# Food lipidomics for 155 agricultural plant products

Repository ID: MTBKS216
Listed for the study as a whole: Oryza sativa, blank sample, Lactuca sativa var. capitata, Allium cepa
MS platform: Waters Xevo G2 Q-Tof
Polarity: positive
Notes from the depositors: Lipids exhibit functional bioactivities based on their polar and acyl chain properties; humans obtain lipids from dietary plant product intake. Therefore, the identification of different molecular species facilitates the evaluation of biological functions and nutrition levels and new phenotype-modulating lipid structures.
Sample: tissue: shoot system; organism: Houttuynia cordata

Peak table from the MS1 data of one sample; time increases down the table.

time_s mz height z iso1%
3 129.103 5.6e2 - -
3 149.022 3.8e2 - -
4 118.087 5.4e2 - -
4 182.984 3.9e2 - -
4 190.958 6.0e2 - -
5 391.286 3.3e2 - -
5 182.987 4.7e2 - -
6 197.004 5.0e2 - -
6 114.091 4.2e2 - -
6 199.169 3.5e2 - -
7 146.972 6.3e2 - -
7 196.999 6.4e2 - -
7 170.134 4.8e2 - -
8 170.126 8.4e2 - -
8 182.983 6.3e2 - -
9 113.072 3.2e2 - -
9 170.130 5.0e2 - -
9 155.971 4.9e2 - -
10 139.046 3.8e2 - -
10 215.012 3.4e2 - -
10 197.003 6.0e2 - -
10 118.081 3.0e2 - -
10 171.149 8.7e2 - -
11 190.959 1.1e3 - -
12 215.012 3.2e2 - -
12 149.022 2.8e2 - -
12 196.998 4.2e2 - -
12 170.131 3.6e2 - -
13 129.103 6.7e2 - -
14 611.159 1.8e3 - -
14 165.054 1.6e3 - -
16 170.066 2.3e3 - -
16 203.112 2.3e3 - -
16 289.067 2.2e3 - -
16 121.066 1.7e3 - -
16 300.157 1.4e3 - -
16 118.085 1.0e3 - -
16 177.054 1.0e3 - -
16 319.082 9.0e2 - -
16 127.040 8.8e2 - -
16 155.035 6.8e2 - -
16 447.096 5.2e2 - -
16 145.043 4.8e2 - -
16 289.099 4.4e2 - -
16 612.173 3.8e2 - -
18 209.153 2.1e3 - -
18 197.118 1.8e3 - -
18 307.099 1.6e3 - -
18 213.109 1.5e3 - -
18 353.083 1.3e3 - -
18 179.034 1.3e3 - -
18 139.042 9.9e2 - -
18 163.061 9.2e2 - -
18 167.105 8.5e2 - -
18 120.082 7.9e2 - -
18 145.050 6.9e2 - -
18 227.128 5.9e2 - -
18 123.043 5.9e2 - -
21 329.064 9.9e2 - -
21 258.111 9.6e2 - -
21 270.113 8.8e2 - -
21 155.108 2.9e2 - -
22 219.101 2.0e3 - -
22 252.084 1.3e3 - -
22 272.129 1.2e3 - -
22 301.064 1.1e3 - -
22 163.111 8.5e2 - -
22 137.130 6.8e2 - -
22 420.220 5.8e2 - -
22 237.183 5.2e2 - -
22 183.136 5.0e2 - -
22 203.180 4.6e2 - -
22 130.050 4.0e2 - -
22 199.167 4.0e2 - -
23 266.081 1.8e3 - -
23 206.082 1.8e3 - -
23 235.169 1.5e3 - -
23 511.183 9.8e2 - -
23 171.147 8.9e2 - -
23 179.072 3.9e2 - -
25 252.088 1.5e3 - -
25 509.161 9.8e2 - -
25 254.081 8.5e2 - -
25 665.395 4.3e2 - -
25 169.125 4.2e2 - -
25 226.181 4.1e2 - -
25 181.122 1.6e3 - -
25 226.124 1.5e3 - -
25 193.086 1.1e3 - -
25 196.105 5.6e2 - -
26 228.195 1.2e3 - -
26 199.134 7.7e2 - -
26 242.106 7.0e2 - -
26 356.123 4.7e2 - -
26 430.165 4.2e2 - -
26 149.025 3.9e2 - -
26 229.198 3.8e2 - -
26 122.033 3.6e2 - -
26 283.176 3.1e2 - -
26 267.088 2.8e2 - -
